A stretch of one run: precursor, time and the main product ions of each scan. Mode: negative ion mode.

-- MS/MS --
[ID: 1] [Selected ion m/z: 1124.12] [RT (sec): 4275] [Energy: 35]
Product m/z	Rel. Int. [%]
1079.06	100
1121.15	95
1034.00	61
1102.19	61
1077.16	27

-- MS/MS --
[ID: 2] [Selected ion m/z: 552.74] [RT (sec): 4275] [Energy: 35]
Product m/z	Rel. Int. [%]
456.24	100
221.86	58
203.91	16
506.08	15
457.33	15
514.11	14
516.17	12
534.99	10
515.16	9
534.07	8
220.70	6
219.91	4
350.14	3
222.82	3

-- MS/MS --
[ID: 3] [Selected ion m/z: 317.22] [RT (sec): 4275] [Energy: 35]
Product m/z	Rel. Int. [%]
299.25	100
270.92	4

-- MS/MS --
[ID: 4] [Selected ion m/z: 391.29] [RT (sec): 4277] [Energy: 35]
Product m/z	Rel. Int. [%]
345.19	100
373.26	30
327.38	16
332.92	6
371.24	5
365.10	4
255.12	4
337.14	4
283.44	4
355.43	4
301.41	4
343.87	3
328.95	3

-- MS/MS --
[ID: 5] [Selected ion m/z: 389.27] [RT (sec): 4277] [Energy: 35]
Product m/z	Rel. Int. [%]
371.23	100
343.14	24
372.28	21
373.39	8
303.11	8
289.26	8
325.39	7
191.12	5
327.26	5
247.26	5
261.20	4
157.11	4
301.27	3
345.58	3
347.32	3

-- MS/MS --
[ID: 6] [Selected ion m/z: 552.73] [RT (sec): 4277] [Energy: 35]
Product m/z	Rel. Int. [%]
456.23	100
221.79	87
203.85	26
457.19	21
516.31	16
219.86	13
506.20	12
514.24	10
201.80	8
454.70	7
510.29	5
247.31	4
167.04	4
426.22	4
515.48	3

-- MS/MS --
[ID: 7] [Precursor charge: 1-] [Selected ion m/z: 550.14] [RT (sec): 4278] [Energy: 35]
Product m/z	Rel. Int. [%]
455.29	100
219.87	80
454.23	51
532.65	49
515.34	40
201.76	29
513.20	23
533.55	17
506.86	16
220.85	16
493.32	13
202.94	10
414.57	8
218.88	8
496.02	7
482.88	6
177.82	6
487.49	5

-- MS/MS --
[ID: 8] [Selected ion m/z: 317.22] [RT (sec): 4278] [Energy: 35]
Product m/z	Rel. Int. [%]
299.27	100

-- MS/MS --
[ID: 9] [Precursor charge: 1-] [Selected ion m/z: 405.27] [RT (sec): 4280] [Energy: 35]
Product m/z	Rel. Int. [%]
389.27	100
361.25	50
311.03	45
343.44	33
292.96	9
329.42	8
342.71	7
311.92	5
390.00	3

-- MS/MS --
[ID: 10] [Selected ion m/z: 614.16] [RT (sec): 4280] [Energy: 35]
Product m/z	Rel. Int. [%]
596.81	100
540.68	39
567.99	36
569.16	32
586.38	26
478.15	25
546.34	25
367.45	21
481.07	21
426.64	19
567.35	19
583.42	17
499.16	16
518.26	16
434.16	15
570.31	15
532.12	14
385.22	13

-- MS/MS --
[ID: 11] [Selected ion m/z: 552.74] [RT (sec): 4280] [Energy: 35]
Product m/z	Rel. Int. [%]
456.19	100
221.97	62
516.39	22
457.30	17
203.84	16
221.17	15
507.21	14
514.25	13
219.86	12
514.98	8
535.88	6
292.46	5
330.40	4
454.42	4
517.45	4
506.32	4
495.62	4
535.26	3

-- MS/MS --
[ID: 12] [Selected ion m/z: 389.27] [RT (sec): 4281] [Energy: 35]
Product m/z	Rel. Int. [%]
371.30	100
343.19	31
372.36	23
373.26	16
353.25	13
345.20	13
289.31	10
275.27	7
325.36	7
293.11	7
247.27	6
261.17	6
233.14	5
301.34	5
331.00	4
219.20	4
335.30	4
382.21	3

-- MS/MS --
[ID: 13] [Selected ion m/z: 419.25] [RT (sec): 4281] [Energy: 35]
Product m/z	Rel. Int. [%]
372.99	100
401.25	44
355.31	39
248.05	15
413.39	9
259.03	9
375.52	8
359.36	7
287.42	7
272.49	7
337.15	7
193.13	6
384.32	6
300.71	6
175.03	6
343.64	5
354.23	5
317.62	5

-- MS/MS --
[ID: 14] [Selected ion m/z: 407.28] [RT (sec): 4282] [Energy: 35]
Product m/z	Rel. Int. [%]
389.29	100
361.33	53
310.91	43
343.30	42
329.39	10
369.96	6
360.65	5
345.07	4
390.21	4
274.89	4
359.02	4
311.83	4
377.49	3
323.16	3

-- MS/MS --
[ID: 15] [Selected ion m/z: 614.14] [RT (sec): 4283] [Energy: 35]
Product m/z	Rel. Int. [%]
534.53	100
568.09	95
570.44	84
469.42	68
597.47	62
578.29	53
542.30	40
595.57	39
523.91	37
575.41	35
234.95	32
545.83	27
560.00	24
465.19	19
457.28	17
502.24	14
467.91	9
331.96	9

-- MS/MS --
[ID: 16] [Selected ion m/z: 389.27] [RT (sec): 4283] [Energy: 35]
Product m/z	Rel. Int. [%]
371.23	100
343.13	19
373.41	13
344.83	10
219.03	4
275.17	4
372.28	4
327.42	4
325.32	4
355.23	4
346.02	4
261.21	3
243.18	3
301.13	3

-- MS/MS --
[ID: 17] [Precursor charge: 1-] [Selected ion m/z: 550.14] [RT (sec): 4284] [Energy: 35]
Product m/z	Rel. Int. [%]
455.25	100
219.90	80
454.27	52
221.01	35
515.28	20
533.10	13
507.39	12
506.19	12
488.44	11
537.33	8
533.79	7
202.82	7
440.10	5
495.21	5
483.21	5
455.91	5
371.16	4
178.20	4

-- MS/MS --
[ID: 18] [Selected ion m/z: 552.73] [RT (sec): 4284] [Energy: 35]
Product m/z	Rel. Int. [%]
456.22	100
221.94	99
516.28	50
506.08	24
203.77	23
219.82	21
514.07	21
457.40	13
424.35	12
534.38	9
454.30	9
507.26	9
535.45	8
491.39	8
362.06	6
401.01	4
253.07	3
421.30	3

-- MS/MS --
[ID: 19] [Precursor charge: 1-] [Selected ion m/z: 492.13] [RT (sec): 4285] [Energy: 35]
Product m/z	Rel. Int. [%]
456.22	100
454.25	51
455.26	34
445.53	10
446.45	4

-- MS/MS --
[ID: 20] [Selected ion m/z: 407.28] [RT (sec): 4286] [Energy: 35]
Product m/z	Rel. Int. [%]
389.38	100
361.24	59
311.00	47
343.32	43
293.12	12
371.50	8
329.61	7
338.73	6
390.00	5
363.22	5
311.99	5
314.20	4
373.23	3

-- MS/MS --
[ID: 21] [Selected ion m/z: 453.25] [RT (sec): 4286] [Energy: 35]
Product m/z	Rel. Int. [%]
407.34	100
435.09	9
200.96	4

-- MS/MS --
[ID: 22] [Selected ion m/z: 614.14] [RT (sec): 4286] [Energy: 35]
Product m/z	Rel. Int. [%]
596.21	100
552.95	90
567.50	87
539.29	74
546.56	59
557.35	55
568.22	53
553.65	41
569.01	38
190.98	34
517.44	34
273.15	33
578.29	32
457.48	28
421.64	28
612.18	26
527.05	21
460.17	21

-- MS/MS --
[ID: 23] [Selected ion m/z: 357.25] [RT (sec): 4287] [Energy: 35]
Product m/z	Rel. Int. [%]
339.25	100
323.33	13
341.25	11
229.15	8
322.04	7
285.39	5
311.05	4
297.27	4
271.11	4
295.16	3
299.48	3

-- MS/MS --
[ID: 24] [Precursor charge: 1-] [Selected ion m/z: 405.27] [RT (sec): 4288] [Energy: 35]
Product m/z	Rel. Int. [%]
359.27	100
341.38	32
387.44	11

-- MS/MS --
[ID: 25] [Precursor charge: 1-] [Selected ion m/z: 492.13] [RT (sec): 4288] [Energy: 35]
Product m/z	Rel. Int. [%]
456.31	100
454.26	43
455.23	26
445.34	9
446.30	5
473.78	3

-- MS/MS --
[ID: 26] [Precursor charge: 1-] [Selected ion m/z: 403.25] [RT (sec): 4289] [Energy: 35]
Product m/z	Rel. Int. [%]
357.16	100
339.27	88
385.13	28
359.57	6
310.93	4
374.90	4
313.29	3
368.32	3

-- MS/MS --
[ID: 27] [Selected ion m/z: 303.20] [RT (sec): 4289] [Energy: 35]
Product m/z	Rel. Int. [%]
285.26	100

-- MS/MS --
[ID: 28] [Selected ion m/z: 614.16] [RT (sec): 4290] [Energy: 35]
Product m/z	Rel. Int. [%]
595.24	100
596.42	74
578.86	56
526.49	45
570.04	43
567.82	40
556.94	39
454.13	38
515.07	32
319.13	29
495.54	24
575.10	22
267.20	22
329.02	19
587.01	19
597.53	14
592.41	14
258.00	12

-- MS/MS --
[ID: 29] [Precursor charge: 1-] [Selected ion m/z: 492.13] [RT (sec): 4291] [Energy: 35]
Product m/z	Rel. Int. [%]
456.33	100
454.21	45
455.46	42
445.46	8
446.29	4

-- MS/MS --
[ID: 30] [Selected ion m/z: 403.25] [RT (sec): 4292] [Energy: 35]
Product m/z	Rel. Int. [%]
357.23	100
339.36	81
385.29	30
369.56	15
317.18	14
367.34	7
275.18	7
197.15	6
341.49	6
309.18	5
247.11	4
387.41	4
299.20	4

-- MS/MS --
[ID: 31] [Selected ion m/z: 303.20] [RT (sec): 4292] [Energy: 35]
Product m/z	Rel. Int. [%]
285.29	100

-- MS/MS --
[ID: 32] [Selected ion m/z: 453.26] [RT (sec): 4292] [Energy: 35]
Product m/z	Rel. Int. [%]
407.34	100
435.21	10
200.86	6

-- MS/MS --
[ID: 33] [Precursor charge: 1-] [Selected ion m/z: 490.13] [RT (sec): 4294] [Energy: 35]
Product m/z	Rel. Int. [%]
454.26	100

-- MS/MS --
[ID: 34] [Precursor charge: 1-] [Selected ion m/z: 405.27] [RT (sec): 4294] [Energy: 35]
Product m/z	Rel. Int. [%]
359.31	100
341.41	20
387.39	7

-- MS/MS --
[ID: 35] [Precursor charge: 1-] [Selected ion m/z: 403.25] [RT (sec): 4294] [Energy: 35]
Product m/z	Rel. Int. [%]
357.28	100
339.31	97
385.11	40
358.96	9
341.20	9
367.78	8
359.65	8
310.96	6
309.30	6
322.71	6
205.04	6
387.63	5
277.23	5
334.79	5
190.87	5
313.28	4
306.93	3
371.48	3

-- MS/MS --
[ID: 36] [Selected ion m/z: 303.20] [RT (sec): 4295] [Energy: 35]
Product m/z	Rel. Int. [%]
285.20	100

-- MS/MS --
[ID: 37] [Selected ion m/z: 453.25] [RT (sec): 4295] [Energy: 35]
Product m/z	Rel. Int. [%]
407.34	100
434.81	6
200.94	6
411.78	4

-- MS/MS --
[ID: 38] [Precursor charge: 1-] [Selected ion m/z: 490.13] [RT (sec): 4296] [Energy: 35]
Product m/z	Rel. Int. [%]
454.26	100
453.58	4

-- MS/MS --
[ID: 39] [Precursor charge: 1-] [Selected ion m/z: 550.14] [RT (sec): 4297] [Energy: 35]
Product m/z	Rel. Int. [%]
219.88	100
455.34	84
515.26	57
454.41	41
532.72	27
220.74	27
202.94	25
466.58	22
440.04	17
507.45	15
504.79	14
537.63	9
517.03	8
201.81	7
542.20	7
533.71	7
487.23	7
550.29	6

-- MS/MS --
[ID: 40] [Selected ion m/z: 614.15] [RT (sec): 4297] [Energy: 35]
Product m/z	Rel. Int. [%]
542.33	100
569.67	92
577.17	82
607.82	65
593.50	58
528.82	55
613.87	49
553.31	33
533.50	31
599.81	26
496.64	26
595.64	21
584.53	21
567.93	17
546.42	15
596.32	9

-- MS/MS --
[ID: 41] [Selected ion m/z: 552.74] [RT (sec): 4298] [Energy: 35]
Product m/z	Rel. Int. [%]
456.25	100
221.89	72
516.26	33
457.15	27
203.73	17
507.22	16
514.29	12
506.21	11
534.83	10
455.34	9
219.88	7
454.39	6
495.11	5
439.24	4
162.72	4
532.60	4
220.96	4
407.20	4

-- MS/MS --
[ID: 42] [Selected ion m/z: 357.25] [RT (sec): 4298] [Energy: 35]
Product m/z	Rel. Int. [%]
339.28	100
341.18	12
323.23	11
271.27	5
310.95	5
170.91	5
229.14	4
297.39	4
257.46	4
285.29	3
313.38	3

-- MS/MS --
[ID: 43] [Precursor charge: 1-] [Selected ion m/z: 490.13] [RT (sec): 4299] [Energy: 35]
Product m/z	Rel. Int. [%]
454.22	100

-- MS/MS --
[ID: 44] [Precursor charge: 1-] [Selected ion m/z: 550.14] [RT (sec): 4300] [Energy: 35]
Product m/z	Rel. Int. [%]
456.39	100
221.92	53
516.29	19
514.22	18
203.90	15
506.37	7
219.70	4
528.81	4

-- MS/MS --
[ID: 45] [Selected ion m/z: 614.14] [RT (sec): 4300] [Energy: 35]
Product m/z	Rel. Int. [%]
596.01	100
568.15	94
599.15	76
546.27	52
570.11	38
559.16	34
580.37	32
571.13	28
557.04	28
614.14	27
578.31	23
246.66	18
542.06	17
517.94	17
533.87	16
469.54	13
540.84	11
597.29	10

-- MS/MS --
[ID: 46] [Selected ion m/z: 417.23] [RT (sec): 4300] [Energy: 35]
Product m/z	Rel. Int. [%]
353.22	100
371.07	97
399.07	65
335.39	17
373.03	15
277.24	15
381.17	12
387.44	10
400.46	10
399.79	10
411.04	9
315.02	8
402.21	7
203.17	6
329.09	6
379.72	5
394.42	5
309.16	5

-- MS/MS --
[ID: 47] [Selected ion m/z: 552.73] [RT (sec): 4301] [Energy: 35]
Product m/z	Rel. Int. [%]
456.30	100
221.85	92
457.27	22
534.32	21
516.11	17
514.10	14
203.95	10
535.07	10
220.00	9
392.31	9
509.07	8
506.25	7
454.44	6
315.06	5
458.15	5
479.49	5
543.41	4
359.44	4

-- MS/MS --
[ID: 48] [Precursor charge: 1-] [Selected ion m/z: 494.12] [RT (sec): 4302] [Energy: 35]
Product m/z	Rel. Int. [%]
456.23	100
458.26	64
457.19	59
455.18	30
475.90	12
447.91	8
450.00	7
479.35	6
458.95	4
428.71	3

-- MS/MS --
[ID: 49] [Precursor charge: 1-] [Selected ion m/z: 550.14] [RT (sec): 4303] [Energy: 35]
Product m/z	Rel. Int. [%]
456.16	100
221.91	46
203.76	21
514.54	12
516.51	10
534.35	8
219.79	7
513.93	6
483.91	5
476.38	5
437.27	4
506.10	4
454.24	4
298.99	4
298.07	4
523.87	3
166.67	3

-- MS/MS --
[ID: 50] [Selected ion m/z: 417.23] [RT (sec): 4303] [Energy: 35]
Product m/z	Rel. Int. [%]
371.19	100
353.32	74
399.37	44
373.52	43
363.34	23
381.27	21
289.20	18
412.58	16
355.27	15
417.14	9
277.35	9
365.44	8
357.11	7
408.62	7
275.51	7
387.45	6
380.10	5
395.42	5

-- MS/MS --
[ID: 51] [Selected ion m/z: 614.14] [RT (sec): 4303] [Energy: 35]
Product m/z	Rel. Int. [%]
568.20	100
595.46	41
604.96	24
288.20	19
411.33	18
326.31	15
413.53	15
439.49	14
557.91	13
522.08	11
555.54	10
570.28	7
545.96	6
356.25	6
596.22	5
552.59	5
499.25	4
358.17	4

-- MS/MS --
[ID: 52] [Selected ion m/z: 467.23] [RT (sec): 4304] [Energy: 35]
Product m/z	Rel. Int. [%]
449.46	100
421.08	81
399.10	27
423.35	20
432.28	19
322.06	17
407.22	16
430.62	14
409.49	13
370.25	13
422.07	12
417.32	11
370.90	10
405.80	10
351.90	9
448.33	9
185.16	8
328.95	8

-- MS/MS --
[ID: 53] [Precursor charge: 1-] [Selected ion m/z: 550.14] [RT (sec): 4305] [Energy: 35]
Product m/z	Rel. Int. [%]
454.35	100
219.87	71
514.23	38
532.04	11
504.05	10
201.94	8
515.64	7
166.71	5
489.26	4

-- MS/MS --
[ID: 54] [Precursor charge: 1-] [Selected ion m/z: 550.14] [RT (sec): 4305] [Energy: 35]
Product m/z	Rel. Int. [%]
456.30	100
221.90	79
516.27	40
514.08	29
203.80	26
219.90	15
506.12	15
455.04	8
534.00	8
508.27	7
525.27	5
507.43	5
515.20	5
454.30	4
459.93	4
476.35	4
220.79	4
509.31	3

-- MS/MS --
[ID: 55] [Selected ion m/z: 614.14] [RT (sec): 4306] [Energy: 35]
Product m/z	Rel. Int. [%]
567.88	100
553.99	54
567.26	52
597.28	42
556.07	38
469.22	38
569.84	32
494.55	24
596.06	22
582.67	15
578.00	15
607.34	14
574.99	12
595.38	11
546.05	10
522.28	9
451.06	7
551.38	6

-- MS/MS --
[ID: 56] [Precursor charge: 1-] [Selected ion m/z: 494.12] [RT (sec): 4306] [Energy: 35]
Product m/z	Rel. Int. [%]
456.29	100
458.34	45
457.29	43
455.19	25
448.23	9
475.87	5
447.36	4
484.36	3
461.93	3
414.34	3

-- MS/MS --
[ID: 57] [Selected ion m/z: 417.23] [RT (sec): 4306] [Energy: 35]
Product m/z	Rel. Int. [%]
371.06	100
353.17	51
372.92	19
399.67	18
398.89	17
372.08	13
327.42	13
287.24	8
402.17	7
290.18	7
221.33	6
341.36	6
374.14	5
413.30	5
344.78	4
384.48	4
130.81	4
187.02	4

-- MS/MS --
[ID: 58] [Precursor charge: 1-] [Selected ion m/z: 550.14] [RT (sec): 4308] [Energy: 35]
Product m/z	Rel. Int. [%]
219.84	100
454.29	85
514.27	38
201.78	18
532.85	11
504.22	8
506.65	7
479.60	6
525.00	4

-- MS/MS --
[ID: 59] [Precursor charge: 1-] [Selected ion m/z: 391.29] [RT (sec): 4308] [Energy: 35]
Product m/z	Rel. Int. [%]
345.24	100
373.17	26
327.35	19
337.14	9
305.09	8
355.37	7
374.24	7
311.42	7
371.30	4
176.98	3

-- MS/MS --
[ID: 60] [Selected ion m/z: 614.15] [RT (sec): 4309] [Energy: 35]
Product m/z	Rel. Int. [%]
520.33	100
546.10	83
595.92	79
540.14	78
568.00	71
559.01	64
570.24	45
400.68	28
571.74	26
545.13	19
542.25	19
608.97	17
546.80	12
476.10	12
475.35	10
577.55	10
233.22	9
387.14	8

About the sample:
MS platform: LTQ-FT (Thermo Fisher Scientific)
Sample: a blank or control run
Data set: LC-MS analysis of parsley
